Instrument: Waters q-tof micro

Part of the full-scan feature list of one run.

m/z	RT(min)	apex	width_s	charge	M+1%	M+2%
881.696	7.83	3.1e3	3	-	-	-
973.755	7.83	2.8e3	2	-	-	-
867.701	7.83	2.4e3	2	-	-	-
910.777	7.83	2.1e3	2	1	77	-
1015.845	7.83	1.5e3	4	-	-	-
943.708	7.83	1.5e3	2	-	-	-
991.843	7.84	7.4e3	6	1	71	31
973.751	7.84	3.4e3	7	-	-	-
721.506	7.84	3.0e3	12	-	-	-
829.668	7.84	2.7e3	3	1	55	25
912.793	7.84	2.2e3	2	-	-	-
850.768	7.84	1.7e3	6	-	-	-
892.748	7.84	1.7e3	2	-	-	-
953.741	7.84	1.4e3	2	-	-	-
1037.872	7.84	6.6e3	6	-	-	-
865.725	7.84	4.0e3	7	1	65	-
1062.879	7.84	3.1e3	2	1	52	-
922.794	7.84	2.5e3	2	-	-	-
971.745	7.85	1.1e4	7	1	66	-
956.779	7.85	9.5e3	7	1	42	21
928.815	7.85	3.1e3	3	-	-	-
810.744	7.85	2.6e3	6	-	-	-
782.723	7.85	5.9e3	3	1	56	-
882.703	7.85	2.2e3	3	1	34	-
747.606	7.85	1.8e3	2	1	54	-
790.570	7.85	1.8e3	1	-	-	-
995.756	7.85	1.5e3	2	-	-	-
867.688	7.85	3.9e3	3	-	-	-
1032.833	7.85	3.7e3	4	1	69	24
787.677	7.85	1.9e3	3	-	-	-
1063.887	7.85	1.6e3	3	-	-	-
885.749	7.85	1.3e3	2	-	-	-
861.772	7.86	9.3e3	7	1	46	-
1006.817	7.86	6.4e3	3	1	58	32
981.790	7.86	5.7e3	7	-	-	-
910.788	7.86	2.2e3	2	1	67	-
1004.848	7.86	2.0e3	3	-	-	-
708.519	7.86	1.5e3	2	-	-	-
742.650	7.86	6.2e3	3	1	56	-
1017.861	7.86	2.7e3	7	-	-	-
822.743	7.86	1.4e3	2	-	-	-
868.684	7.87	2.2e3	3	-	-	-
983.803	7.87	1.5e3	3	-	-	-
829.682	7.87	1.5e3	1	-	-	-
867.679	7.87	2.2e3	2	-	-	-
980.869	7.87	2.1e3	1	1	62	-
892.736	7.87	1.6e3	1	-	-	-
825.687	7.87	1.7e3	3	-	-	-
968.835	7.87	1.5e3	4	-	-	-
997.761	7.88	4.3e3	7	1	67	27
954.834	7.88	4.2e3	5	-	-	-
1018.862	7.88	2.0e3	7	-	-	-
825.697	7.88	1.7e3	3	-	-	-
936.804	7.88	3.1e3	2	-	-	-
840.713	7.88	1.5e3	3	1	42	-
1033.856	7.89	1.4e3	2	-	-	-
578.527	7.89	1.4e3	3	-	-	-
891.740	7.89	2.8e3	9	1	68	-
933.719	7.89	1.3e3	4	-	-	-
886.786	7.90	9.5e3	7	-	-	-
918.761	7.90	1.7e3	3	-	-	-
708.508	7.90	1.4e3	7	1	38	-
716.635	7.90	7.3e3	2	-	-	-
737.564	7.90	2.7e3	3	-	-	-
722.506	7.90	1.9e3	5	-	-	-
832.768	7.90	1.6e3	5	-	-	-
1077.927	7.90	1.6e3	3	1	72	-
326.379	7.90	1.5e3	4	-	-	-
908.713	7.90	1.4e3	4	1	54	-
913.799	7.90	1.0e4	16	1	65	-
806.760	7.90	2.8e3	3	1	46	-
721.589	7.90	2.8e3	3	1	57	-
737.556	7.90	2.5e3	2	-	-	-
933.750	7.90	1.8e3	2	-	-	-
854.749	7.90	1.6e3	2	-	-	-
907.802	7.90	1.4e3	2	-	-	-
932.800	7.91	1.9e3	4	-	-	-
908.736	7.91	1.7e3	2	-	-	-
1023.797	7.91	1.5e3	1	-	-	-
958.821	7.91	1.1e4	3	-	-	-
717.636	7.91	3.4e3	3	1	22	-
907.718	7.91	2.4e3	4	-	-	-
962.823	7.91	1.9e3	3	-	-	-
911.782	7.91	1.4e3	1	-	-	-
893.703	7.91	8.8e3	2	1	59	-
1008.811	7.91	2.8e3	4	-	-	-
780.741	7.91	1.6e3	2	-	-	-
933.729	7.91	1.6e3	3	-	-	-
1002.849	7.92	1.1e4	4	1	83	40
937.794	7.92	1.6e3	1	-	-	-
959.823	7.92	7.3e3	3	1	47	-
982.794	7.92	3.7e3	7	-	-	-
721.508	7.92	3.1e3	14	-	-	-
1023.776	7.92	2.5e3	4	-	-	-
943.778	7.92	2.0e3	3	1	71	-
980.838	7.92	1.7e3	3	-	-	-
1043.872	7.92	1.6e3	6	1	99	28
1052.918	7.92	1.8e3	4	-	-	-
917.753	7.93	2.5e3	3	-	-	-
983.793	7.93	2.0e3	5	-	-	-
938.817	7.94	7.1e3	7	-	-	-
1051.909	7.94	2.2e3	4	-	-	-
722.512	7.94	1.7e3	2	-	-	-
884.792	7.94	1.5e3	4	-	-	-
912.803	7.95	1.0e4	9	-	-	-
1028.863	7.95	3.1e3	4	-	-	-
923.741	7.95	3.0e3	2	-	-	-
640.602	7.95	1.6e3	3	1	49	-
645.558	7.95	1.5e3	2	-	-	-
882.782	7.96	3.3e3	3	-	-	-
697.599	7.96	1.9e3	1	-	-	-
917.738	7.96	1.6e3	1	-	-	-
1005.860	7.96	1.4e3	4	-	-	-
883.797	7.96	2.0e3	2	-	-	-
871.706	7.96	5.9e3	6	1	30	-
578.521	7.96	1.4e3	7	1	31	-
930.753	7.97	3.4e3	2	-	-	-
892.800	7.97	1.6e3	2	1	34	-
1029.864	7.97	2.4e3	7	-	-	-
873.766	7.97	1.7e3	2	-	-	-
830.732	7.97	1.6e3	2	1	56	-
672.573	7.97	1.3e3	2	-	-	-
881.749	7.98	9.9e3	6	-	-	-
964.832	7.98	4.3e3	5	-	-	-
549.487	7.98	3.0e3	3	1	46	-
857.765	7.98	2.2e3	2	1	39	-
933.780	7.98	2.3e3	1	-	-	-
856.768	7.98	2.3e3	2	-	-	-
1025.877	7.98	2.2e3	3	-	-	-
577.519	7.99	3.9e3	10	-	-	-
666.618	7.99	3.7e3	3	1	67	-
908.803	7.99	3.2e3	2	-	-	-
671.575	7.99	2.8e3	3	-	-	-
883.785	7.99	2.1e3	3	-	-	-
551.503	7.99	2.2e3	4	1	34	-
790.561	7.99	1.7e3	8	-	-	-
999.853	7.99	2.6e3	2	1	36	-
1024.865	7.99	2.3e3	3	-	-	-
523.471	7.99	2.2e3	3	-	-	-
882.746	7.99	2.0e3	3	-	-	-
817.669	8.00	5.2e3	2	1	50	27
838.770	8.00	3.6e3	2	1	45	11
943.777	8.00	1.6e3	2	1	90	-
898.713	8.00	1.4e3	1	-	-	-
722.507	8.00	1.3e3	3	-	-	-
918.823	8.00	1.8e3	3	-	-	-
888.784	8.00	1.6e3	1	-	-	-
883.769	8.00	1.5e3	2	-	-	-
918.765	8.01	1.6e3	1	-	-	-
972.738	8.01	1.5e3	2	-	-	-
908.826	8.01	1.3e3	1	-	-	-
990.843	8.01	1.9e3	4	-	-	-
692.634	8.01	8.8e3	3	1	48	-
997.762	8.01	2.5e3	3	-	-	-
845.684	8.01	2.1e3	2	-	-	-
549.490	8.01	1.8e3	1	-	-	-
968.845	8.02	5.7e3	3	-	-	-
942.832	8.02	1.1e4	8	1	42	-
697.588	8.02	3.2e3	2	1	55	-
982.795	8.02	1.8e3	2	-	-	-
972.747	8.03	2.6e3	3	-	-	-
998.871	8.03	2.2e3	1	-	-	-
996.870	8.03	2.2e3	4	-	-	-
924.725	8.03	1.4e3	1	-	-	-
908.781	8.03	2.3e3	5	-	-	-
934.797	8.03	1.8e3	3	-	-	-
971.745	8.04	4.4e3	3	-	-	-
1028.879	8.04	1.4e3	2	-	-	-
970.856	8.04	6.8e3	3	1	48	23
946.734	8.04	2.4e3	2	-	-	-
882.791	8.05	1.7e3	1	-	-	-
842.721	8.05	1.6e3	3	-	-	-
1028.863	8.05	1.5e3	2	-	-	-
722.514	8.05	1.4e3	1	-	-	-
739.580	8.05	4.1e3	2	1	64	25
930.761	8.05	3.7e3	3	-	-	-
945.731	8.05	3.0e3	3	-	-	-
908.787	8.05	2.1e3	2	-	-	-
887.779	8.05	2.0e3	3	-	-	-
934.769	8.05	1.3e3	2	-	-	-
1064.894	8.06	1.8e3	1	1	104	-
973.763	8.06	1.1e4	8	1	68	-
723.607	8.06	8.2e3	2	1	58	-
993.860	8.06	9.4e3	7	1	64	27
507.481	8.06	1.6e3	3	-	-	-
980.857	8.07	8.7e3	7	-	-	-
785.703	8.07	2.0e3	3	1	49	-
964.842	8.07	1.6e3	2	-	-	-
919.762	8.07	1.5e3	1	-	-	-
882.783	8.07	1.7e3	1	-	-	-
383.329	8.07	1.4e3	3	-	-	-
780.745	8.08	2.5e3	3	1	53	-
1040.882	8.08	1.4e3	1	-	-	-
960.836	8.08	3.1e3	3	1	80	34
824.770	8.08	1.7e3	1	-	-	-
481.460	8.08	3.1e3	3	-	-	-
917.838	8.08	2.6e3	2	-	-	-
885.728	8.08	2.4e3	2	-	-	-
935.744	8.09	2.4e3	2	-	-	-
692.637	8.09	2.1e3	2	-	-	-
